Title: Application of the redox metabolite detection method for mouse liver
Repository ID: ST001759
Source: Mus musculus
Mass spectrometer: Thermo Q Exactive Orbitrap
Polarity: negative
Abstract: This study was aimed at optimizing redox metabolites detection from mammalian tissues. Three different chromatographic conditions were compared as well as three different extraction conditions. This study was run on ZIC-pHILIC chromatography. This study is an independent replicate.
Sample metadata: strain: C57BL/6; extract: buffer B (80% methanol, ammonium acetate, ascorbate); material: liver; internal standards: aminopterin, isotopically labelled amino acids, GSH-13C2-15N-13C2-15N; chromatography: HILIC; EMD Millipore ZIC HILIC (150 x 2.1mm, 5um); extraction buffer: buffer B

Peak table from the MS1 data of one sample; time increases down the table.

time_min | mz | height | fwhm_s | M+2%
10.22 | 351.098 | 2.5e4 | 14 | -
10.22 | 274.104 | 2.2e4 | 12 | -
10.22 | 127.051 | 2.0e4 | 18 | -
10.26 | 145.014 | 4.4e4 | 22 | -
10.26 | 244.906 | 2.6e4 | 19 | -
10.26 | 256.891 | 2.0e4 | 20 | -
10.29 | 154.948 | 1.3e5 | 24 | -
10.29 | 162.960 | 4.8e4 | 13 | -
10.29 | 204.913 | 3.5e4 | 24 | -
10.29 | 246.930 | 2.7e4 | 20 | -
10.29 | 173.068 | 2.5e4 | 15 | -
10.29 | 199.025 | 2.2e4 | 18 | -
10.29 | 123.020 | 2.2e4 | 18 | -
10.29 | 171.041 | 2.1e4 | 9 | -
10.29 | 260.089 | 2.0e4 | 13 | -
10.33 | 188.939 | 7.8e4 | 28 | -
10.33 | 394.966 | 6.8e4 | 10 | -
10.33 | 140.978 | 6.8e4 | 35 | -
10.33 | 206.950 | 6.1e4 | 24 | -
10.33 | 173.958 | 4.0e4 | 24 | -
10.33 | 262.908 | 4.0e4 | 20 | -
10.33 | 122.033 | 3.7e4 | 171 | -
10.33 | 258.921 | 3.3e4 | 26 | -
10.33 | 313.931 | 3.3e4 | 15 | -
10.33 | 328.879 | 2.9e4 | 15 | -
10.33 | 125.900 | 2.1e4 | 31 | -
10.33 | 113.036 | 2.1e4 | 13 | -
10.37 | 391.004 | 1.4e5 | 11 | -
10.37 | 222.915 | 1.2e5 | 21 | -
10.37 | 267.073 | 1.0e5 | 13 | -
10.37 | 228.932 | 8.6e4 | 19 | -
10.37 | 232.925 | 6.4e4 | 22 | -
10.37 | 412.986 | 4.9e4 | 10 | -
10.37 | 174.955 | 2.9e4 | 22 | -
10.37 | 231.028 | 2.7e4 | 12 | -
10.37 | 294.904 | 2.3e4 | 16 | -
10.37 | 238.889 | 2.3e4 | 16 | -
10.37 | 496.968 | 2.1e4 | 11 | -
10.37 | 409.002 | 2.0e4 | 10 | -
10.37 | 141.056 | 2.0e4 | 15 | -
10.37 | 425.017 | 2.0e4 | 11 | -
10.40 | 424.980 | 4.0e4 | 12 | -
10.40 | 184.968 | 3.1e4 | 37 | -
10.40 | 695.091 | 3.0e4 | 10 | -
10.40 | 266.152 | 2.4e4 | 6 | -
10.44 | 103.004 | 5.2e4 | 20 | -
10.44 | 286.060 | 4.5e4 | 7 | -
10.44 | 402.998 | 3.0e4 | 13 | -
10.44 | 235.954 | 2.9e4 | 16 | -
10.44 | 140.966 | 2.9e4 | 26 | -
10.44 | 173.518 | 2.5e4 | 11 | -
10.48 | 180.958 | 4.1e4 | 22 | -
10.48 | 72.993 | 2.4e4 | 22 | -
10.48 | 114.056 | 2.1e4 | 74 | -
10.51 | 198.986 | 5.7e4 | 15 | -
10.51 | 201.986 | 3.0e4 | 11 | -
10.51 | 112.004 | 2.6e4 | 20 | -
10.55 | 236.988 | 9.4e4 | 11 | -
10.55 | 163.025 | 3.9e4 | 18 | -
10.55 | 314.966 | 3.3e4 | 8 | -
10.55 | 304.068 | 2.4e4 | 12 | -
10.57 | 445.018 | 2.3e4 | 16 | -
10.59 | 206.031 | 4.3e4 | 11 | -
10.59 | 155.072 | 3.9e4 | 123 | -
10.59 | 133.009 | 2.9e4 | 9 | -
10.59 | 125.061 | 2.4e4 | 44 | -
10.59 | 130.015 | 2.4e4 | 11 | -
10.59 | 303.935 | 2.2e4 | 8 | -
10.61 | 259.971 | 4.5e4 | 9 | -
10.61 | 312.995 | 2.1e4 | 14 | -
10.62 | 177.004 | 1.3e5 | 15 | -
10.62 | 136.962 | 5.9e4 | 44 | -
10.62 | 220.900 | 5.0e4 | 18 | -
10.62 | 453.066 | 3.8e4 | 9 | -
10.62 | 174.005 | 3.7e4 | 11 | -
10.62 | 196.929 | 3.7e4 | 22 | -
10.62 | 237.989 | 3.6e4 | 9 | -
10.62 | 136.950 | 3.4e4 | 39 | -
10.62 | 437.034 | 3.0e4 | 12 | -
10.62 | 234.914 | 2.9e4 | 14 | -
10.62 | 190.973 | 2.6e4 | 18 | -
10.62 | 172.025 | 2.6e4 | 13 | -
10.62 | 323.048 | 2.4e4 | 8 | -
10.62 | 420.022 | 2.2e4 | 8 | -
10.62 | 319.011 | 2.2e4 | 11 | -
10.62 | 281.005 | 2.1e4 | 7 | -
10.62 | 358.870 | 2.1e4 | 12 | -
10.62 | 239.202 | 2.0e4 | 5 | -
10.64 | 519.052 | 2.8e4 | 11 | -
10.66 | 357.000 | 1.4e5 | 14 | -
10.66 | 176.936 | 1.4e5 | 18 | -
10.66 | 152.927 | 9.5e4 | 44 | -
10.66 | 158.944 | 9.2e4 | 48 | -
10.66 | 198.918 | 8.6e4 | 15 | -
10.66 | 238.911 | 6.2e4 | 20 | -
10.66 | 260.892 | 5.3e4 | 18 | -
10.66 | 476.959 | 4.9e4 | 12 | -
10.66 | 168.991 | 3.9e4 | 13 | -
10.66 | 151.077 | 3.5e4 | 114 | -
10.66 | 252.924 | 3.2e4 | 17 | -
10.66 | 114.936 | 2.6e4 | 46 | -
10.66 | 183.968 | 2.5e4 | 35 | -
10.66 | 456.847 | 2.1e4 | 10 | -
10.68 | 314.906 | 7.9e4 | 15 | -
10.68 | 261.038 | 3.6e4 | 12 | -
10.70 | 629.138 | 1.3e5 | 12 | -
10.70 | 378.982 | 9.7e4 | 20 | -
10.70 | 118.952 | 9.4e4 | 42 | -
10.70 | 254.913 | 5.7e4 | 11 | -
10.70 | 146.994 | 3.2e4 | 15 | -
10.70 | 254.876 | 3.0e4 | 20 | -
10.70 | 294.868 | 2.7e4 | 8 | -
10.70 | 176.942 | 2.3e4 | 22 | -
10.70 | 276.895 | 2.3e4 | 14 | -
10.70 | 498.940 | 2.3e4 | 15 | -
10.70 | 141.019 | 2.3e4 | 31 | -
10.70 | 262.153 | 2.0e4 | 34 | -
10.72 | 336.888 | 5.9e4 | 15 | -
10.73 | 434.865 | 3.2e4 | 10 | -
10.73 | 337.000 | 2.5e4 | 14 | -
10.73 | 236.903 | 2.4e4 | 12 | -
10.73 | 75.045 | 2.3e4 | 67 | -
10.73 | 97.030 | 2.2e4 | 35 | -
10.73 | 149.010 | 2.1e4 | 20 | -
10.75 | 630.141 | 2.2e4 | 11 | -
10.77 | 221.060 | 7.7e4 | 17 | -
10.77 | 467.045 | 3.6e4 | 13 | -
10.77 | 349.023 | 2.8e4 | 9 | -
10.77 | 123.009 | 2.3e4 | 31 | -
10.77 | 209.031 | 2.2e4 | 22 | -
10.81 | 217.036 | 3.9e4 | 18 | -
10.81 | 116.983 | 2.2e4 | 9 | -
10.81 | 411.059 | 2.0e4 | 11 | -
10.83 | 393.012 | 5.4e4 | 15 | -
10.84 | 348.956 | 7.0e4 | 14 | -
10.84 | 199.001 | 6.0e4 | 15 | -
10.84 | 387.011 | 6.0e4 | 13 | -
10.84 | 326.974 | 5.4e4 | 18 | -
10.84 | 408.992 | 4.9e4 | 15 | -
10.84 | 160.962 | 4.7e4 | 15 | -
10.84 | 113.061 | 2.9e4 | 31 | -
10.84 | 367.011 | 2.2e4 | 10 | -
10.84 | 299.015 | 2.2e4 | 10 | -
10.84 | 342.939 | 2.1e4 | 7 | -
10.84 | 549.063 | 2.0e4 | 11 | -
10.86 | 387.118 | 4.7e4 | 14 | -
10.86 | 497.055 | 4.4e4 | 9 | -
10.86 | 310.988 | 4.3e4 | 13 | -
10.86 | 328.937 | 3.3e4 | 10 | -
10.88 | 152.986 | 1.3e5 | 15 | -
10.88 | 422.027 | 1.3e5 | 8 | -
10.88 | 212.033 | 7.4e4 | 13 | -
10.88 | 157.012 | 7.3e4 | 22 | -
10.88 | 535.037 | 2.8e4 | 14 | -
10.88 | 131.071 | 2.5e4 | 59 | -
10.88 | 168.013 | 2.4e4 | 28 | -
10.90 | 306.985 | 2.4e4 | 4 | -
10.92 | 340.126 | 7.5e4 | 4 | -
10.92 | 395.065 | 6.0e4 | 4 | -
10.92 | 351.038 | 5.1e4 | 5 | -
10.92 | 206.989 | 3.0e4 | 20 | -
10.92 | 239.004 | 2.5e4 | 21 | -
10.92 | 112.999 | 2.4e4 | 13 | -
10.92 | 388.966 | 2.3e4 | 12 | -
10.95 | 263.475 | 8.5e4 | 14 | -
10.95 | 139.077 | 2.3e4 | 22 | -
10.95 | 370.938 | 2.1e4 | 20 | -
10.97 | 685.011 | 4.0e4 | 12 | -
10.99 | 104.035 | 1.2e5 | 15 | -
10.99 | 319.044 | 3.9e4 | 19 | -
10.99 | 609.013 | 3.0e4 | 12 | -
10.99 | 198.002 | 2.8e4 | 9 | -
10.99 | 125.061 | 2.2e4 | 22 | -
11.01 | 587.031 | 8.8e4 | 14 | -
11.01 | 340.125 | 4.8e4 | 3 | -
11.02 | 527.957 | 7.1e4 | 17 | -
11.02 | 706.993 | 3.1e4 | 11 | -
11.02 | 112.988 | 2.7e4 | 13 | -
11.02 | 173.009 | 2.4e4 | 28 | -
11.02 | 481.051 | 2.2e4 | 12 | -
11.02 | 159.103 | 2.2e4 | 50 | -
11.02 | 241.012 | 2.2e4 | 15 | -
11.02 | 154.062 | 2.1e4 | 53 | -
11.02 | 280.208 | 2.1e4 | 8 | -
11.04 | 258.891 | 2.8e4 | 44 | -
11.06 | 189.052 | 8.1e4 | 15 | -
11.06 | 192.920 | 6.9e4 | 48 | -
11.06 | 280.874 | 3.0e4 | 11 | -
11.06 | 235.954 | 2.2e4 | 13 | -
11.06 | 93.018 | 2.1e4 | 68 | -
11.06 | 125.900 | 2.0e4 | 33 | -
11.06 | 192.103 | 2.0e4 | 11 | -
11.10 | 140.036 | 3.0e4 | 33 | -
11.10 | 103.999 | 2.6e4 | 42 | -
11.10 | 503.992 | 2.5e4 | 11 | -
11.10 | 176.942 | 2.5e4 | 44 | -
11.10 | 264.908 | 2.5e4 | 13 | -
11.10 | 157.051 | 2.4e4 | 61 | -
11.10 | 230.997 | 2.3e4 | 21 | -
11.13 | 180.522 | 1.3e5 | 15 | -
11.13 | 406.015 | 4.4e4 | 14 | -
11.13 | 200.987 | 3.6e4 | 37 | -
11.13 | 145.014 | 2.8e4 | 11 | -
11.13 | 174.955 | 2.6e4 | 18 | -
11.13 | 163.077 | 2.4e4 | 15 | -
11.13 | 439.991 | 2.0e4 | 11 | -
11.15 | 558.066 | 9.3e4 | 31 | -
11.17 | 482.011 | 4.8e4 | 12 | -
11.17 | 282.085 | 4.1e4 | 13 | -
11.17 | 622.084 | 4.1e4 | 11 | -
11.17 | 310.008 | 2.7e4 | 12 | -
11.21 | 620.023 | 3.1e4 | 15 | -
11.21 | 249.171 | 2.2e4 | 8 | -
11.21 | 149.010 | 2.1e4 | 39 | -
11.21 | 119.050 | 2.0e4 | 31 | -
11.24 | 147.030 | 9.5e4 | 101 | -
11.24 | 378.982 | 8.6e4 | 15 | -
11.24 | 764.056 | 3.1e4 | 13 | -
11.24 | 138.980 | 2.8e4 | 15 | -
11.24 | 199.134 | 2.4e4 | 42 | -
11.24 | 75.045 | 2.1e4 | 24 | -
11.24 | 259.008 | 2.1e4 | 7 | -
11.24 | 563.018 | 2.0e4 | 4 | -
11.26 | 323.029 | 3.5e4 | 10 | -
11.26 | 340.125 | 3.5e4 | 4 | -
11.28 | 199.002 | 9.3e4 | 15 | -
11.28 | 357.000 | 8.5e4 | 11 | -
11.28 | 160.962 | 8.4e4 | 18 | -
11.28 | 519.053 | 8.0e4 | 11 | -
11.28 | 118.999 | 8.0e4 | 20 | -
11.28 | 212.955 | 6.5e4 | 15 | -
11.28 | 337.000 | 5.2e4 | 12 | -
11.28 | 541.035 | 4.2e4 | 11 | -
11.28 | 296.937 | 3.1e4 | 7 | -
11.28 | 168.013 | 3.1e4 | 24 | -
11.28 | 105.056 | 2.7e4 | 72 | -
11.28 | 213.143 | 2.7e4 | 44 | -
11.28 | 126.020 | 2.6e4 | 20 | -
11.28 | 227.129 | 2.5e4 | 14 | -
11.28 | 220.983 | 2.1e4 | 8 | -
11.30 | 349.055 | 7.0e4 | 15 | -
11.30 | 289.068 | 3.2e4 | 11 | -
11.32 | 78.959 | 1.2e5 | 26 | -
11.32 | 184.986 | 5.6e4 | 26 | -
11.32 | 173.082 | 3.2e4 | 510 | -
11.32 | 241.012 | 2.3e4 | 11 | -
11.32 | 372.040 | 2.2e4 | 13 | -
11.35 | 447.063 | 4.3e4 | 11 | -
11.35 | 173.958 | 3.3e4 | 28 | -
11.35 | 429.088 | 3.1e4 | 11 | -
11.35 | 313.931 | 2.8e4 | 24 | -
11.35 | 108.046 | 2.5e4 | 39 | -
11.35 | 209.030 | 2.5e4 | 31 | -
11.37 | 326.074 | 5.3e4 | 11 | -
11.39 | 535.085 | 1.0e5 | 15 | -
11.39 | 371.539 | 9.3e4 | 14 | -
11.39 | 653.158 | 8.3e4 | 11 | -
11.39 | 744.087 | 5.9e4 | 15 | -
11.39 | 268.050 | 3.9e4 | 15 | -
11.39 | 295.886 | 2.5e4 | 28 | -
11.39 | 241.060 | 2.0e4 | 6 | -
11.43 | 158.944 | 6.3e4 | 22 | -
11.43 | 356.388 | 2.9e4 | 9 | -
11.43 | 97.030 | 2.3e4 | 35 | -
11.43 | 233.191 | 2.1e4 | 12 | -
11.46 | 146.046 | 1.0e5 | 18 | -
11.46 | 535.586 | 5.8e4 | 9 | -
11.46 | 204.913 | 4.3e4 | 26 | -
11.46 | 665.217 | 3.3e4 | 20 | -
11.46 | 280.874 | 2.9e4 | 18 | -
11.46 | 264.909 | 2.9e4 | 14 | -
11.46 | 328.880 | 2.9e4 | 21 | -
11.46 | 179.989 | 2.3e4 | 24 | -
11.46 | 197.155 | 2.2e4 | 9 | -
11.46 | 294.904 | 2.1e4 | 24 | -
11.50 | 228.932 | 8.8e4 | 24 | -
11.50 | 188.940 | 7.5e4 | 44 | -
11.50 | 162.960 | 6.6e4 | 22 | -
11.50 | 262.908 | 5.6e4 | 21 | -
11.50 | 309.088 | 4.2e4 | 10 | -
11.50 | 190.036 | 3.1e4 | 13 | -
11.50 | 113.036 | 2.4e4 | 42 | -
11.50 | 72.993 | 2.4e4 | 9 | -
11.50 | 112.999 | 2.4e4 | 22 | -
11.50 | 165.997 | 2.1e4 | 50 | -
11.54 | 222.915 | 1.1e5 | 27 | -
11.54 | 224.916 | 7.0e4 | 22 | -
11.54 | 206.950 | 4.7e4 | 31 | -
11.54 | 258.891 | 3.7e4 | 24 | -
11.54 | 184.968 | 3.4e4 | 46 | -
11.54 | 221.119 | 2.2e4 | 7 | -
11.54 | 256.891 | 2.2e4 | 16 | -
11.54 | 74.025 | 2.1e4 | 48 | -
11.54 | 194.940 | 2.1e4 | 13 | -
11.54 | 144.976 | 2.1e4 | 48 | -
11.54 | 136.950 | 2.0e4 | 15 | -
11.54 | 310.878 | 2.0e4 | 13 | -
11.56 | 244.906 | 2.5e4 | 21 | -
11.57 | 198.990 | 2.9e4 | 15 | -
11.57 | 174.955 | 2.7e4 | 22 | -
11.57 | 246.930 | 2.6e4 | 20 | -
11.61 | 96.978 | 6.7e4 | 9 | -
11.61 | 145.062 | 5.3e4 | 24 | -
11.61 | 323.029 | 4.2e4 | 7 | -
11.61 | 340.126 | 3.8e4 | 6 | -
11.61 | 185.009 | 3.0e4 | 24 | -
11.61 | 307.115 | 2.6e4 | 8 | -
11.61 | 150.963 | 2.3e4 | 13 | -
11.61 | 162.093 | 2.2e4 | 46 | -
11.63 | 366.116 | 2.4e4 | 17 | -
11.65 | 180.958 | 3.5e4 | 24 | -
11.65 | 270.939 | 3.0e4 | 12 | -
11.65 | 110.970 | 2.6e4 | 13 | -
11.65 | 122.036 | 2.3e4 | 11 | -
11.65 | 216.935 | 2.2e4 | 13 | -
11.68 | 288.950 | 1.3e5 | 12 | -
11.68 | 210.973 | 9.7e4 | 15 | -
11.68 | 209.976 | 3.5e4 | 13 | -
11.70 | 366.928 | 2.7e4 | 9 | -
11.72 | 216.981 | 4.9e4 | 22 | -
11.72 | 287.953 | 3.8e4 | 10 | -
11.72 | 657.109 | 2.1e4 | 20 | -
11.72 | 172.971 | 2.1e4 | 11 | -
11.74 | 588.076 | 2.0e4 | 11 | -
11.75 | 693.061 | 3.7e4 | 22 | -
11.75 | 209.031 | 3.1e4 | 20 | -
11.75 | 127.040 | 2.8e4 | 251 | -
11.75 | 163.113 | 2.4e4 | 57 | -
11.75 | 754.085 | 2.1e4 | 13 | -
11.75 | 127.004 | 2.0e4 | 28 | -
11.77 | 677.095 | 7.8e4 | 24 | 17
11.77 | 663.092 | 2.7e4 | 16 | -
11.79 | 278.034 | 5.5e4 | 8 | -
11.79 | 261.073 | 4.8e4 | 12 | -
11.79 | 336.058 | 4.2e4 | 10 | -
11.79 | 644.116 | 3.4e4 | 12 | -
11.79 | 247.057 | 3.3e4 | 13 | -
11.79 | 630.120 | 2.9e4 | 9 | -
11.79 | 652.603 | 2.8e4 | 9 | -
11.79 | 747.070 | 2.4e4 | 11 | -
11.79 | 234.158 | 2.3e4 | 11 | -
11.79 | 313.004 | 2.2e4 | 12 | -
11.79 | 201.077 | 2.2e4 | 31 | -
11.81 | 649.095 | 1.3e5 | 15 | 19
11.81 | 671.078 | 8.1e4 | 18 | -
11.81 | 641.111 | 5.6e4 | 11 | -
11.81 | 272.089 | 4.4e4 | 12 | -
11.81 | 617.154 | 4.3e4 | 11 | -
11.81 | 338.049 | 3.5e4 | 15 | -
11.83 | 152.535 | 7.6e4 | 11 | -
11.83 | 304.061 | 6.7e4 | 13 | -
11.83 | 221.182 | 3.4e4 | 21 | -
11.83 | 70.350 | 2.7e4 | 11 | -
11.83 | 308.073 | 2.5e4 | 12 | -
11.83 | 138.971 | 2.5e4 | 13 | -
11.83 | 682.113 | 2.4e4 | 7 | -
11.83 | 199.134 | 2.0e4 | 57 | -
11.85 | 333.029 | 5.5e4 | 12 | -
11.85 | 652.102 | 4.7e4 | 13 | 19
11.86 | 731.100 | 1.2e5 | 15 | -
11.86 | 667.067 | 9.0e4 | 15 | 43
11.86 | 275.018 | 8.9e4 | 13 | -
11.86 | 656.115 | 6.5e4 | 18 | -
11.86 | 168.964 | 3.7e4 | 11 | -
11.86 | 775.069 | 3.4e4 | 22 | -
11.86 | 672.081 | 3.3e4 | 13 | -
11.86 | 182.010 | 3.2e4 | 85 | -
11.86 | 769.054 | 2.8e4 | 15 | -
11.86 | 693.105 | 2.7e4 | 11 | -
11.86 | 123.009 | 2.5e4 | 145 | -
11.86 | 334.027 | 2.2e4 | 23 | -
11.86 | 395.969 | 2.0e4 | 23 | -
11.88 | 554.125 | 3.5e4 | 12 | -
11.90 | 96.978 | 6.9e4 | 26 | -
11.90 | 753.086 | 6.3e4 | 20 | -
11.90 | 158.935 | 5.3e4 | 24 | -
11.90 | 98.956 | 3.7e4 | 18 | -
11.90 | 699.077 | 2.6e4 | 24 | -
11.90 | 173.009 | 2.6e4 | 22 | -
11.90 | 153.092 | 2.5e4 | 13 | -
11.90 | 107.036 | 2.3e4 | 11 | -
11.90 | 242.221 | 2.2e4 | 5 | -
11.94 | 216.910 | 4.7e4 | 11 | -
11.94 | 152.918 | 3.5e4 | 20 | -
11.94 | 189.041 | 3.2e4 | 13 | -
11.94 | 187.062 | 2.6e4 | 90 | -
11.96 | 442.018 | 7.1e4 | 14 | -
11.97 | 192.910 | 2.6e4 | 24 | -
11.97 | 258.882 | 2.1e4 | 8 | -
12.01 | 224.907 | 3.3e4 | 16 | -
12.03 | 323.029 | 2.4e4 | 7 | -
12.05 | 264.908 | 2.7e4 | 64 | -
12.05 | 235.954 | 2.4e4 | 12 | -
12.05 | 180.990 | 2.2e4 | 44 | -
12.08 | 140.978 | 1.0e5 | 15 | -
12.08 | 136.962 | 2.6e4 | 37 | -
12.08 | 145.062 | 2.6e4 | 24 | -
12.08 | 205.036 | 2.5e4 | 15 | -
12.08 | 125.097 | 2.2e4 | 20 | -
12.08 | 366.116 | 2.0e4 | 12 | -
